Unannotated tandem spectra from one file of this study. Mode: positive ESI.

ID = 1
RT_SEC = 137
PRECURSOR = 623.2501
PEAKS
536.242 100
501.228 61
519.239 49
491.242 42
563.229 42
463.213 34
449.197 31
521.219 25
492.250 25
224.191 23
535.234 22
502.236 21
537.246 21
545.218 13
464.221 11
520.244 9
490.200 9
564.237 7
475.248 7
234.077 7
579.260 7
419.220 6
59.061 6
578.735 6
144.993 6
73.020 6
69.089 6
127.078 6
417.229 5
383.260 5
198.858 5
369.904 5
$$$$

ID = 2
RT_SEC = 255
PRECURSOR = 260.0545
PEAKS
219.840 100
220.083 28
219.827 21
218.103 13
58.066 13
215.155 13
166.818 12
176.226 12
210.846 11
61.943 11
$$$$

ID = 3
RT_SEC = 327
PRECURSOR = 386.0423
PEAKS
136.062 100
285.105 26
224.210 14
267.095 6
224.222 6
142.048 5
251.100 5
176.021 4
53.037 4
53.925 3
$$$$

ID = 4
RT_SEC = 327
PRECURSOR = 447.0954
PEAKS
128.954 100
234.077 97
235.081 23
339.924 19
236.073 18
144.993 16
136.062 16
124.985 16
244.861 15
77.995 14
269.180 13
$$$$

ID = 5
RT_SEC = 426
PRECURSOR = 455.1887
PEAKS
112.051 100
224.223 2
$$$$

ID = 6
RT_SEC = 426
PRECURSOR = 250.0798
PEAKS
241.987 100
223.977 53
134.033 21
196.966 3
191.070 2
160.966 2
161.096 2
$$$$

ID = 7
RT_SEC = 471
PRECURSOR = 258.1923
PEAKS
140.068 100
141.071 18
74.097 3
$$$$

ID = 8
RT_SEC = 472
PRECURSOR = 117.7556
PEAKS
59.074 100
58.066 81
$$$$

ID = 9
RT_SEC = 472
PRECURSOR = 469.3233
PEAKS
140.068 100
118.086 88
308.119 75
307.117 67
234.077 46
309.115 27
235.165 10
235.080 10
224.228 8
141.072 7
353.039 7
224.240 7
257.147 6
239.051 5
455.712 5
149.839 5
431.021 4
213.822 4
89.041 4
74.097 4
$$$$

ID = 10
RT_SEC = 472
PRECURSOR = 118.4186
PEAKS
59.074 100
58.066 87
$$$$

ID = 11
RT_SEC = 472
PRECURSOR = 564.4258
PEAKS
216.992 100
140.068 35
89.060 15
122.967 8
300.297 7
239.199 7
551.333 7
396.290 7
303.104 7
$$$$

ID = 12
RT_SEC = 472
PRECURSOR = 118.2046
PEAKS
59.074 100
58.066 75
$$$$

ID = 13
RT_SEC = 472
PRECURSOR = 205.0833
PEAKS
164.057 100
205.083 17
165.041 4
165.060 4
146.081 2
$$$$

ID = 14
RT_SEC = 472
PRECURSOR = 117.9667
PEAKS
59.074 100
58.066 84
$$$$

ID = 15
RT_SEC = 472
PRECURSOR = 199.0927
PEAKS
176.077 100
158.066 41
199.093 29
140.068 15
74.097 9
177.078 8
159.067 3
194.087 2
$$$$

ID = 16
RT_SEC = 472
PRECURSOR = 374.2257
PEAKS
140.068 100
344.167 23
118.087 15
257.148 13
274.100 13
275.145 11
359.190 11
242.111 9
274.138 3
$$$$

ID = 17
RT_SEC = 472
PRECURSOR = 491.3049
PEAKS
140.068 100
257.147 77
258.151 2
$$$$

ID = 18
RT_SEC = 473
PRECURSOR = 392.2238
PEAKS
275.145 100
359.190 25
242.111 18
274.101 16
344.167 12
276.148 11
140.068 4
274.138 4
149.023 3
253.963 3
360.192 3
118.087 3
260.122 3
142.926 2
196.085 2
195.914 2
257.135 2
80.062 2
329.731 2
$$$$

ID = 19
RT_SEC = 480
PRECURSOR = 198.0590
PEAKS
176.077 100
140.068 51
158.066 41
198.059 12
74.097 9
194.088 3
$$$$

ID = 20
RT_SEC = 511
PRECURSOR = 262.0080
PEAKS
80.948 100
220.241 13
240.058 3
$$$$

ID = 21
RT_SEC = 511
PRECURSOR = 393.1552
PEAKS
86.097 100
212.095 84
358.285 25
266.988 23
80.949 23
249.316 23
100.940 21
192.920 17
50.898 16
63.922 16
$$$$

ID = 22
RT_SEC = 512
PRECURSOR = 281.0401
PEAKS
258.024 100
281.040 28
240.058 25
276.034 24
240.014 14
259.026 9
239.140 8
263.074 4
224.276 4
263.212 4
258.067 3
276.018 3
221.128 2
262.144 2
$$$$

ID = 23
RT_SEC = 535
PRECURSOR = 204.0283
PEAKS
164.057 100
165.041 4
$$$$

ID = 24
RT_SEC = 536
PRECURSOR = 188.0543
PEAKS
188.054 100
130.050 11
70.066 3
143.965 2
$$$$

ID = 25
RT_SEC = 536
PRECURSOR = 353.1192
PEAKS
188.054 100
212.095 10
80.948 2
$$$$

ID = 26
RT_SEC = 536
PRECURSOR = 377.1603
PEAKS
212.095 100
224.243 9
196.973 5
224.231 5
68.023 5
173.993 4
136.165 4
119.839 4
63.005 4
66.072 4
$$$$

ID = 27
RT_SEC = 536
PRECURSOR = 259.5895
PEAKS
166.072 100
186.062 12
177.057 11
58.066 4
167.075 3
201.231 3
200.986 3
148.874 3
57.893 3
218.103 3
113.003 3
97.961 3
190.844 3
200.823 3
91.100 2
114.007 2
161.037 2
$$$$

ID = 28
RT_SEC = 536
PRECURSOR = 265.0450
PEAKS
241.987 100
242.029 59
223.977 54
224.018 20
265.045 17
256.003 16
249.196 6
251.983 6
243.030 6
196.966 5
225.020 2
86.097 2
$$$$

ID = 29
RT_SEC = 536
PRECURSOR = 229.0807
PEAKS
188.054 100
212.164 15
218.171 6
166.159 5
189.058 3
218.158 2
$$$$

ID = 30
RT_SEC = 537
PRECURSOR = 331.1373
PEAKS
166.072 100
244.133 31
80.948 22
122.874 15
146.843 15
59.980 15
200.825 15
$$$$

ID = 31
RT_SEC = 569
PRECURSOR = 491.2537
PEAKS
177.033 100
306.075 18
188.037 18
145.061 16
288.065 10
262.122 8
130.050 4
149.038 3
222.091 3
294.953 2
491.250 2
366.664 2
231.044 2
178.037 2
354.899 2
$$$$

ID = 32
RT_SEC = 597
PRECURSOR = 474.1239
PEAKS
306.104 100
236.063 88
362.094 73
278.074 62
254.074 53
304.089 35
394.120 32
259.079 29
280.089 28
316.090 24
262.079 23
277.090 11
290.073 10
314.072 8
303.103 8
346.099 8
362.774 7
271.077 7
279.879 7
244.921 7
206.035 7
121.078 7
134.873 6
444.212 6
93.030 6
96.134 6
190.065 6
182.909 6
79.032 6
66.035 5
$$$$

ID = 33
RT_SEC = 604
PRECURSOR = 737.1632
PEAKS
378.064 100
396.075 31
234.022 30
336.054 20
379.066 13
540.117 8
721.231 7
480.095 7
318.043 6
438.085 6
450.085 6
545.655 5
419.090 5
522.106 5
420.075 5
421.427 4
432.076 4
253.918 4
710.538 4
205.856 4
339.033 3
108.042 3
73.040 3
93.976 3
$$$$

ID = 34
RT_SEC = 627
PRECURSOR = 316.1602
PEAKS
62.061 100
252.075 18
224.238 10
130.976 6
183.065 5
128.953 5
70.028 4
$$$$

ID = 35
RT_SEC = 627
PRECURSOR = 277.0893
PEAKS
277.089 100
234.185 1
254.072 1
253.077 1
236.953 1
$$$$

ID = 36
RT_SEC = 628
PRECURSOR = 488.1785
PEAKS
234.077 100
144.993 41
215.016 34
215.001 33
112.074 11
244.086 10
399.082 6
215.027 5
218.980 4
218.971 4
299.968 3
305.736 3
136.063 3
190.814 3
56.056 2
72.081 2
84.089 2
$$$$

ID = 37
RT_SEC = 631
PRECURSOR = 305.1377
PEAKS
244.085 100
113.060 66
223.977 47
241.988 47
265.003 41
224.233 22
224.222 21
237.954 20
152.038 19
123.011 14
285.153 13
140.068 13
237.907 11
$$$$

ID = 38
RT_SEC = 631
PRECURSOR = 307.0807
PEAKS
284.065 100
307.080 31
266.054 25
266.067 20
285.066 8
144.993 5
$$$$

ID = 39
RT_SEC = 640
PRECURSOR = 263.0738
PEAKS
240.058 100
263.074 47
222.047 28
241.060 12
199.950 7
214.003 3
222.966 3
$$$$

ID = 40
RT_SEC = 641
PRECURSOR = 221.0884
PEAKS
178.123 100
58.066 86
119.049 81
157.046 27
163.039 22
91.055 13
135.044 11
180.062 9
134.060 8
100.025 8
156.981 8
59.074 7
175.056 7
162.055 7
174.991 5
176.026 4
139.035 3
82.014 3
160.076 3
204.066 2
197.974 2
$$$$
